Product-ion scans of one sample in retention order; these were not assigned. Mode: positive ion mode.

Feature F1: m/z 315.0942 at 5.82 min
STRONG (>15%):
225.0461 / 207.0323 / 223.0677 / 191.0005 / 299.0621 / 209.0145 / 281.0508 / 283.0384
WEAK (<15%):
226.0443 / 162.9695

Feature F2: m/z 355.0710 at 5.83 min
STRONG (>15%):
355.0674 / 285.0114 / 268.9801 / 267.0011 / 267.9945 / 353.1903 / 287.0071 / 77.0051 / 331.3088 / 123.0408

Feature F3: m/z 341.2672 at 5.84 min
STRONG (>15%):
341.2672 / 125.0200 / 123.0804
WEAK (<15%):
139.0128 / 249.1138 / 137.0585 / 85.0285 / 303.1779 / 121.1065 / 97.0266

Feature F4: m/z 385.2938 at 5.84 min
STRONG (>15%):
225.0431 / 207.0325 / 223.0660 / 191.0021 / 299.0608 / 281.0521 / 385.2958 / 209.0106 / 167.0594 / 133.0161

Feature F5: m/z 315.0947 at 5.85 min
STRONG (>15%):
225.0428 / 223.0655 / 207.0337 / 191.0010 / 299.0652 / 226.0396
WEAK (<15%):
224.0644 / 208.0355 / 209.0293 / 281.0505

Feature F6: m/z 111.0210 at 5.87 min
STRONG (>15%):
87.0043 / 98.0071 / 96.0116 / 77.9988 / 88.0010 / 83.9970 / 97.0082
WEAK (<15%):
111.0193 / 99.0121 / 79.9978

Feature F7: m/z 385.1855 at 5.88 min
STRONG (>15%):
225.0440 / 223.0635 / 207.0320 / 191.0004 / 299.0632 / 281.0499 / 167.0558
WEAK (<15%):
149.0444 / 385.1902 / 209.0119

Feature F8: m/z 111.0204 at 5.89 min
STRONG (>15%):
87.0046 / 78.9994 / 97.0094 / 97.0290 / 78.0008 / 88.0050 / 89.0033 / 106.0145
WEAK (<15%):
109.0212 / 96.0110

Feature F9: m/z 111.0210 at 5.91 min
STRONG (>15%):
87.0027 / 97.0097 / 88.0041 / 77.9990 / 83.9967 / 79.0194 / 100.0133 / 82.9980
WEAK (<15%):
97.9991 / 99.1223

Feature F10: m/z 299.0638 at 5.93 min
STRONG (>15%):
285.0099 / 268.9788 / 299.0641 / 267.0015 / 178.9642 / 250.9725 / 286.0131 / 281.0492 / 269.9785 / 191.0029

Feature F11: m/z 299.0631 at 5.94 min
STRONG (>15%):
285.0122 / 266.9989 / 268.9806 / 299.0616 / 250.9706 / 281.0489 / 205.0168 / 282.0508 / 265.0240 / 283.0320

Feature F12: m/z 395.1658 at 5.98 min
STRONG (>15%):
395.1655
WEAK (<15%):
97.0646 / 340.3028 / 123.0447 / 79.0549 / 192.9971 / 209.0779 / 225.0759 / 208.0356 / 145.0171

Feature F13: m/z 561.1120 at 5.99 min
STRONG (>15%):
561.1140
WEAK (<15%):
311.1405 / 197.0794 / 223.0582 / 212.1002 / 145.1034 / 505.2252 / 296.0945 / 123.0769 / 559.2751

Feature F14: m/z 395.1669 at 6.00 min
STRONG (>15%):
395.1675 / 265.1469 / 109.1007 / 393.1494 / 393.2043
WEAK (<15%):
393.2267 / 139.0430 / 192.9979 / 302.9655 / 337.1626

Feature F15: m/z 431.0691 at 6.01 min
STRONG (>15%):
311.2942 / 344.9777 / 415.0388 / 326.9678 / 416.0368 / 345.9773 / 91.0587 / 346.9770
WEAK (<15%):
312.3009 / 327.9669

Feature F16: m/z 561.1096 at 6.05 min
STRONG (>15%):
181.0860 / 123.0446 / 99.0432 / 281.1468 / 281.0237 / 255.1245 / 155.0666 / 239.0866 / 259.0942 / 277.1444

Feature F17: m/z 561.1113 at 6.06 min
STRONG (>15%):
561.1090
WEAK (<15%):
138.0656 / 311.1458 / 358.0762 / 433.0754 / 268.9971 / 263.1680 / 317.1636 / 230.9891 / 405.2502

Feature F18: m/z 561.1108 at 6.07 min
STRONG (>15%):
561.1114 / 155.0708 / 107.0878 / 359.1854 / 172.1027 / 558.2866 / 325.2038 / 540.4325 / 139.1110 / 195.0816

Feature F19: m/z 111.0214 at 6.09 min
STRONG (>15%):
78.9993 / 87.0025 / 97.0088 / 96.0092 / 77.9981 / 83.9968 / 109.0181 / 88.0054 / 92.9964 / 89.0016

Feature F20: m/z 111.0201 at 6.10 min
STRONG (>15%):
88.0034 / 97.0097 / 87.0035 / 78.9980 / 91.0075 / 96.0081 / 89.0073
WEAK (<15%):
98.0068 / 98.9633 / 99.0122

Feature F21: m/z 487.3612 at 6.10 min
STRONG (>15%):
487.3611
WEAK (<15%):
197.0836 / 485.1142 / 237.1046 / 132.0783 / 357.1427 / 153.0576 / 239.1314 / 123.0824 / 159.0725

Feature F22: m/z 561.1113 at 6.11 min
STRONG (>15%):
561.1134
WEAK (<15%):
559.1318 / 209.0758 / 431.1935 / 139.0790 / 253.1080 / 322.1863 / 373.0848 / 123.0410 / 251.1293

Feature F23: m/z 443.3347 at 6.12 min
STRONG (>15%):
443.3350
WEAK (<15%):
441.2096 / 181.0860 / 195.1015 / 333.1640 / 223.1073 / 209.0809 / 289.1144 / 97.0650 / 426.2270

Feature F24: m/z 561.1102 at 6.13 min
STRONG (>15%):
561.1108
WEAK (<15%):
559.1484 / 219.1756 / 311.1478 / 195.0660 / 267.1148 / 559.2943 / 268.9987 / 287.0133 / 91.0561

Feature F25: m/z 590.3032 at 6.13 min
STRONG (>15%):
311.2957 / 510.3415
WEAK (<15%):
312.2985 / 137.0566 / 511.3484 / 237.1025 / 179.0764 / 341.1647 / 99.0575 / 153.0542

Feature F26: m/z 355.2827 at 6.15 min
STRONG (>15%):
355.2841 / 313.2981
WEAK (<15%):
123.0479 / 353.1989 / 181.1920 / 209.0812 / 255.1228 / 122.0728 / 183.1031 / 197.0748

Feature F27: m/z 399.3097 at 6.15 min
STRONG (>15%):
399.3096 / 179.0669 / 123.0447 / 379.3294 / 132.0193
WEAK (<15%):
209.1093 / 183.1017 / 93.0301 / 170.9735 / 225.0745

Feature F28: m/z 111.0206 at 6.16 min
STRONG (>15%):
88.0048 / 87.0057 / 97.0100 / 78.9976 / 97.9990 / 100.0158 / 78.0001 / 109.0198 / 101.0132 / 82.9951

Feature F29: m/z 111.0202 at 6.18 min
STRONG (>15%):
88.0044 / 83.9969 / 78.0001 / 98.9976 / 97.0078 / 87.0031 / 78.9991 / 98.0075 / 100.0120
WEAK (<15%):
105.0124

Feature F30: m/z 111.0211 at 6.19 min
STRONG (>15%):
87.0045 / 89.0037 / 97.0098 / 77.9996 / 93.0028 / 83.9955 / 91.0086 / 98.0009 / 88.0045 / 106.0152

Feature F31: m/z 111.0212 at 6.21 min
STRONG (>15%):
88.0041 / 87.0042 / 98.0038 / 78.9978 / 96.0095 / 97.0094 / 105.9967 / 82.9955 / 106.0129 / 89.0022

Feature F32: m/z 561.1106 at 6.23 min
STRONG (>15%):
561.1125
WEAK (<15%):
123.0410 / 559.2686 / 239.1297 / 235.0993 / 111.0786 / 197.0800 / 267.1175 / 163.0731 / 559.1362

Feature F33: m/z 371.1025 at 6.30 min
STRONG (>15%):
355.0713 / 285.0109 / 267.0001 / 356.0723 / 268.9793
WEAK (<15%):
91.0576 / 250.9680 / 357.0692 / 299.0620 / 281.0533

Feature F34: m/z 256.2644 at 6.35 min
STRONG (>15%):
227.0799 / 158.1584 / 211.0999 / 139.0720 / 219.1358 / 111.0789 / 215.0227 / 113.0579 / 149.1327 / 100.8774

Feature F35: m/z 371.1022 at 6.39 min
STRONG (>15%):
355.0724 / 266.9991 / 285.0118 / 299.0634 / 281.0524 / 369.2079 / 181.0855 / 195.1359 / 265.0238 / 255.1225

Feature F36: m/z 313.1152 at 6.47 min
STRONG (>15%):
299.0623 / 281.0522 / 300.0637 / 225.0444 / 207.0336 / 248.9883 / 301.0617
WEAK (<15%):
265.0227 / 267.0013 / 191.0026

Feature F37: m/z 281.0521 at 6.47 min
STRONG (>15%):
281.0527 / 248.9897 / 265.0230 / 267.0028 / 225.0440 / 191.0036 / 207.0323 / 192.9794 / 205.0161 / 250.9903

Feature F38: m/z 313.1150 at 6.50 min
STRONG (>15%):
299.0622 / 281.0509 / 225.0438 / 300.0646 / 207.0332
WEAK (<15%):
301.0615 / 283.0348 / 267.0011 / 223.0652 / 209.0107

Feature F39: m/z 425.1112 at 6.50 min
STRONG (>15%):
425.1105 / 209.0793
WEAK (<15%):
295.1521 / 193.0894 / 423.2291 / 238.1091 / 307.0430 / 392.2480 / 179.0726 / 100.1121

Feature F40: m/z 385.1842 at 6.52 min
STRONG (>15%):
225.0449 / 191.0001 / 207.0321 / 223.0692 / 209.0120 / 149.0441 / 385.1818 / 123.0434 / 167.0574 / 192.0088

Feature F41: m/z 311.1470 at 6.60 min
STRONG (>15%):
311.1473 / 299.0646 / 309.1374 / 309.1713 / 123.1168 / 190.9978 / 125.0961 / 197.0859 / 109.1007 / 179.1041

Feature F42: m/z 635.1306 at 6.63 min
STRONG (>15%):
635.1325
WEAK (<15%):
123.0439 / 633.3057 / 341.1561 / 165.0837 / 311.0721 / 603.3450 / 205.1196 / 285.0376 / 283.1033

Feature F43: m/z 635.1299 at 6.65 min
STRONG (>15%):
635.1320
WEAK (<15%):
181.0883 / 123.0415 / 209.0583 / 137.0595 / 183.0613 / 337.2195 / 235.1348 / 107.0857 / 171.0695

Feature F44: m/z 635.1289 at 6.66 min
STRONG (>15%):
635.1313
WEAK (<15%):
123.0410 / 197.0852 / 195.1054 / 632.3842 / 123.0799 / 155.9824 / 391.1700 / 295.1585 / 205.0975

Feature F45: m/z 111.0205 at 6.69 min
STRONG (>15%):
88.0046 / 97.0106 / 78.9984 / 106.0161 / 87.0048 / 98.0057 / 89.0043
WEAK (<15%):
100.0154 / 98.9998 / 83.9963

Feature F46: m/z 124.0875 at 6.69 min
STRONG (>15%):
124.0849 / 115.9641
WEAK (<15%):
97.9595 / 97.0653 / 112.0369 / 116.9739

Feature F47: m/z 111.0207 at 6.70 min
STRONG (>15%):
97.0101 / 88.0049 / 106.0134 / 78.9993 / 98.0025 / 100.0110 / 78.0002 / 87.0029
WEAK (<15%):
83.9950 / 89.0016

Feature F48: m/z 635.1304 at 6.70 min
STRONG (>15%):
635.1279
WEAK (<15%):
633.4340 / 299.0746 / 137.0586 / 295.1189 / 300.0613 / 389.2347 / 123.0417 / 111.0844 / 393.1529

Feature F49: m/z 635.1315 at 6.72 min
STRONG (>15%):
635.1273
WEAK (<15%):
99.0445 / 295.1145 / 235.1312 / 225.0508 / 205.0832 / 99.0800 / 123.1201 / 327.1848 / 346.1497

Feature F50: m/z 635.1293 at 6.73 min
STRONG (>15%):
635.1273 / 137.0557
WEAK (<15%):
255.1211 / 140.0877 / 123.0419 / 97.0684 / 181.0871 / 95.0514 / 195.1082 / 273.0299

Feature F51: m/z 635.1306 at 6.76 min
STRONG (>15%):
635.1291
WEAK (<15%):
633.3078 / 209.0792 / 329.1546 / 137.0583 / 123.0426 / 266.9971 / 241.0991 / 371.0587 / 239.0847

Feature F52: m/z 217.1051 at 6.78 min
STRONG (>15%):
217.1066 / 86.0956 / 133.9279
WEAK (<15%):
135.9243 / 112.9600 / 119.0868 / 162.1369 / 102.9670 / 117.9588 / 194.0201

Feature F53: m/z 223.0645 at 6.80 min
STRONG (>15%):
207.0327 / 223.0641 / 190.9998 / 209.0239 / 192.9993 / 192.0023 / 208.0411
WEAK (<15%):
210.0105 / 164.9871 / 161.0937

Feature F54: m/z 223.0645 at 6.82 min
STRONG (>15%):
207.0318 / 223.0632 / 209.0133 / 190.9999 / 208.0363 / 164.9866
WEAK (<15%):
192.9993 / 133.0145 / 182.9728 / 180.9802

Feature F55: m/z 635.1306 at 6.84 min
STRONG (>15%):
635.1306
WEAK (<15%):
137.0563 / 183.0631 / 144.0576 / 403.2842 / 451.1910 / 126.0948 / 269.0383 / 355.0667 / 361.0300

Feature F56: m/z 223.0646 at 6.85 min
STRONG (>15%):
207.0329 / 223.0654 / 191.0027 / 208.0337
WEAK (<15%):
162.9678 / 209.0177 / 207.0025 / 123.0863 / 156.9924 / 125.0773

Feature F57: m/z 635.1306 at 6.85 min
STRONG (>15%):
635.1307
WEAK (<15%):
197.0790 / 633.3605 / 633.2697 / 209.0316 / 145.1302 / 221.0796 / 319.1775 / 632.3429 / 335.2240

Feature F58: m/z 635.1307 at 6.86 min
STRONG (>15%):
635.1319
WEAK (<15%):
633.3065 / 211.0950 / 237.1128 / 349.1679 / 295.1287 / 633.3927 / 181.0846 / 299.0580 / 163.1501

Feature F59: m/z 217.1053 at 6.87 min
STRONG (>15%):
217.1063 / 165.0975 / 113.0627 / 110.9731
WEAK (<15%):
133.9755 / 119.0848 / 86.0975 / 177.1192 / 94.0739 / 170.9512

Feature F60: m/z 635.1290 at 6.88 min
STRONG (>15%):
635.1315
WEAK (<15%):
123.0408 / 633.4727 / 633.3621 / 97.0658 / 531.2516 / 574.2950 / 329.9738 / 506.3637 / 181.0854

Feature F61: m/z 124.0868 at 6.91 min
STRONG (>15%):
124.0846 / 116.9719 / 115.9673 / 79.0575
WEAK (<15%):
114.9759 / 97.0721

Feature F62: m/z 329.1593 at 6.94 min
STRONG (>15%):
329.1575 / 327.1455 / 137.0600 / 123.0468 / 80.0259 / 101.0599 / 327.1948 / 107.0825
WEAK (<15%):
170.0699 / 193.1209

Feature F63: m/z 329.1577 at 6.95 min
STRONG (>15%):
255.1199 / 80.0220 / 197.0819 / 125.0198 / 327.1771 / 155.0364 / 253.1073 / 165.0547 / 262.9103 / 85.1072

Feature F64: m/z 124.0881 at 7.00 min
STRONG (>15%):
124.0880 / 107.0589
WEAK (<15%):
116.9724 / 79.0581 / 84.9463 / 101.9520 / 115.9655

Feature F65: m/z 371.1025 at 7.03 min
STRONG (>15%):
355.0701 / 285.0109 / 91.0577 / 267.0013 / 369.1942 / 356.0739 / 286.0097 / 357.0648
WEAK (<15%):
299.0669 / 281.0503

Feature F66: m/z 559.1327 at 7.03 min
STRONG (>15%):
559.1323
WEAK (<15%):
223.0649 / 227.0425 / 225.0434 / 357.0703 / 193.0007 / 226.0488 / 208.0310 / 268.0052 / 207.0289

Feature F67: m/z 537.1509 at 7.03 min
STRONG (>15%):
355.0717 / 223.0663 / 207.0328 / 225.0451 / 371.1043 / 266.9999 / 299.0631 / 356.0707 / 285.0098 / 281.0532

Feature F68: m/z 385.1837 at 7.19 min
STRONG (>15%):
207.0345 / 191.0029 / 223.0669 / 225.0440 / 123.0422 / 149.0452 / 137.0585 / 281.0533 / 248.9890 / 299.0613

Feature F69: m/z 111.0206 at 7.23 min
STRONG (>15%):
97.0096 / 88.0048 / 78.9985 / 106.0149 / 100.0124 / 79.9982
WEAK (<15%):
89.0034 / 107.0156 / 83.9944 / 98.0058

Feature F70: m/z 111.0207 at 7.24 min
STRONG (>15%):
88.0043 / 97.0097 / 78.9992 / 106.0144 / 98.0002
WEAK (<15%):
100.0148 / 87.0031 / 89.0034 / 79.9960 / 83.9969

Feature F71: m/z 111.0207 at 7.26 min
STRONG (>15%):
88.0043 / 97.0102 / 106.0139 / 78.9976 / 98.0040 / 89.0018
WEAK (<15%):
100.0153 / 87.0082 / 101.0127 / 98.9994

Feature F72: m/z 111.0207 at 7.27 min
STRONG (>15%):
88.0052 / 97.0096 / 78.9988 / 83.9969 / 98.0033 / 89.0015
WEAK (<15%):
100.0147 / 84.9976 / 106.0136 / 109.0192

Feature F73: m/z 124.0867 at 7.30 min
STRONG (>15%):
124.0853
WEAK (<15%):
98.9602 / 83.0622 / 107.0615

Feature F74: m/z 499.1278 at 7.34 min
STRONG (>15%):
499.1290
WEAK (<15%):
123.0427 / 147.0692 / 92.0570 / 432.0862 / 195.1026 / 360.0421 / 178.9660 / 361.0173 / 153.0581

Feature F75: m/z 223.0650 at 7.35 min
STRONG (>15%):
191.0003 / 207.0324 / 223.0640 / 209.0118 / 208.0389 / 177.1342 / 165.0934
WEAK (<15%):
192.9955 / 183.9549 / 160.9553

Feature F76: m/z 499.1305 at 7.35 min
STRONG (>15%):
499.1305
WEAK (<15%):
113.0593 / 123.0462 / 369.2006 / 330.1607 / 167.1030 / 285.0080 / 293.1476 / 374.1052 / 381.1740

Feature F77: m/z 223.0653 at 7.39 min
STRONG (>15%):
223.0651 / 191.0013 / 207.0354 / 209.0121 / 200.9772 / 208.0297
WEAK (<15%):
182.9663 / 175.9771 / 193.0008 / 178.9807

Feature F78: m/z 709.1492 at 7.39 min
STRONG (>15%):
709.1516 / 403.2039
WEAK (<15%):
179.0688 / 137.0580 / 123.0437 / 357.0685 / 345.1633 / 707.3787 / 267.1262 / 355.0720

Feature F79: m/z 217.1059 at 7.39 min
STRONG (>15%):
176.1034 / 133.9250 / 76.9770 / 123.0758 / 199.1152 / 157.1214 / 171.9461

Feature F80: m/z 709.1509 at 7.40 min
STRONG (>15%):
709.1511
WEAK (<15%):
223.1090 / 707.3896 / 707.4971 / 706.3558 / 399.1924 / 197.0774 / 311.1439 / 411.1104 / 452.2291

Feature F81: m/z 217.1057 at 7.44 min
STRONG (>15%):
217.1060 / 98.0691
WEAK (<15%):
92.9052 / 189.0754 / 198.1986 / 171.1034 / 115.0754 / 148.0745 / 183.1758 / 98.9744

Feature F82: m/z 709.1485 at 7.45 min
STRONG (>15%):
709.1517 / 163.0727 / 707.4557
WEAK (<15%):
255.1182 / 369.1804 / 353.1685 / 209.0809 / 224.0979 / 109.1022 / 271.1204

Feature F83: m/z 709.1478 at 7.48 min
STRONG (>15%):
709.1522
WEAK (<15%):
385.1816 / 99.0447 / 707.3643 / 345.1515 / 251.1309 / 327.1356 / 403.2112 / 266.9952 / 519.2809

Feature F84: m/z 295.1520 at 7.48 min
STRONG (>15%):
295.1507 / 281.0494 / 283.0302 / 267.0016 / 235.1024 / 265.0253 / 123.0433 / 293.1857 / 135.0845 / 205.0803

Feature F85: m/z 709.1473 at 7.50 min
STRONG (>15%):
709.1533 / 251.1236 / 113.0603
WEAK (<15%):
263.1227 / 707.4913 / 225.0453 / 707.3558 / 221.1173 / 253.1030 / 265.1459

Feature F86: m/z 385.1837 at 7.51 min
STRONG (>15%):
191.0010 / 223.0626 / 207.0320 / 385.1824 / 209.0121 / 255.1210 / 225.0436 / 123.0426 / 383.1728 / 183.0622

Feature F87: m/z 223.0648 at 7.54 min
STRONG (>15%):
207.0326 / 191.0016 / 209.0114 / 223.0609 / 208.0304 / 200.9687 / 154.9591 / 155.9790 / 133.0139 / 205.0370

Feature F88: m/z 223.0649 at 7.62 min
STRONG (>15%):
223.0658 / 207.0313 / 191.0028 / 209.0175 / 183.9443 / 192.0013 / 137.9683 / 200.9741
WEAK (<15%):
110.9608 / 210.0112

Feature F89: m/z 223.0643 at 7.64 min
STRONG (>15%):
223.0677 / 191.0022 / 207.0336 / 208.0349 / 192.0013 / 209.0273 / 189.0199 / 142.9560
WEAK (<15%):
171.9897 / 147.1201

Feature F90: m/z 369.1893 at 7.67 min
STRONG (>15%):
369.1894 / 237.1091 / 367.1710 / 255.0856 / 285.0060 / 355.0760 / 123.0400 / 109.1013 / 181.0843 / 124.0463

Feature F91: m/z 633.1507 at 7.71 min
STRONG (>15%):
633.1514
WEAK (<15%):
373.1026 / 357.0675 / 223.0651 / 355.0712 / 225.0479 / 281.0568 / 209.0292 / 371.1018 / 267.0049

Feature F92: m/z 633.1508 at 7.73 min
STRONG (>15%):
633.1516
WEAK (<15%):
357.0686 / 225.0451 / 207.0325 / 373.1044 / 355.0705 / 356.0720 / 223.0641 / 267.0017 / 268.9979

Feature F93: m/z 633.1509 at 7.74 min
STRONG (>15%):
633.1511
WEAK (<15%):
357.0688 / 373.0984 / 207.0333 / 223.0632 / 225.0481 / 355.0710 / 371.0980 / 372.1003 / 224.0641

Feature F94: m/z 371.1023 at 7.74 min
STRONG (>15%):
355.0717 / 285.0116 / 267.0008 / 268.9810 / 356.0732 / 286.0100 / 250.9708 / 149.0458 / 287.0069
WEAK (<15%):
265.0192

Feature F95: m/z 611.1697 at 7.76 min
STRONG (>15%):
355.0687 / 371.1060 / 223.0650 / 267.0013 / 225.0453 / 356.0722 / 299.0631 / 357.0699 / 207.0331 / 285.0092

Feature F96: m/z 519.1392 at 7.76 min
STRONG (>15%):
147.0659 / 299.0656 / 344.9778 / 326.9679 / 149.0445 / 281.0509 / 167.0553 / 415.0354 / 359.0289 / 327.9658

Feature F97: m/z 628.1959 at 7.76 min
STRONG (>15%):
371.1042 / 355.0743 / 225.0457 / 281.0489 / 123.0421 / 268.9818 / 372.1033 / 223.0635 / 283.0281 / 266.9992

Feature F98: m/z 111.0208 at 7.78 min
STRONG (>15%):
88.0049 / 97.0097 / 78.9998 / 89.0016 / 98.0035 / 83.9973 / 106.0131 / 100.0140
WEAK (<15%):
79.9979 / 107.0112

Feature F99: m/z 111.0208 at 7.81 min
STRONG (>15%):
88.0049 / 97.0110 / 78.9989 / 106.0142 / 98.0025
WEAK (<15%):
83.9973 / 98.9959 / 101.0102 / 93.0014 / 93.9990

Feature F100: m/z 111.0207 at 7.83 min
STRONG (>15%):
97.0105 / 88.0057 / 78.9988 / 89.0019 / 79.9973 / 107.0120 / 98.0004 / 100.0142 / 93.0020
WEAK (<15%):
83.9983

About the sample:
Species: Eggerthella lenta
MS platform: maXis
Preparation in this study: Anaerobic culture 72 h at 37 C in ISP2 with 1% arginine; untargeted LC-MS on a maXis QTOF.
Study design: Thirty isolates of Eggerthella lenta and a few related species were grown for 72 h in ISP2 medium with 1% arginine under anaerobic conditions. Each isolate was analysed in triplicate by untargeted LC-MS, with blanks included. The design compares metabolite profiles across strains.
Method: maXis
Time: 72 h
Setting: anaerobic, 37 C
Medium: ISP2 with 1% arginine
Strain: AN51LG
Project: UCSF E lenta cultures of 30 isolates
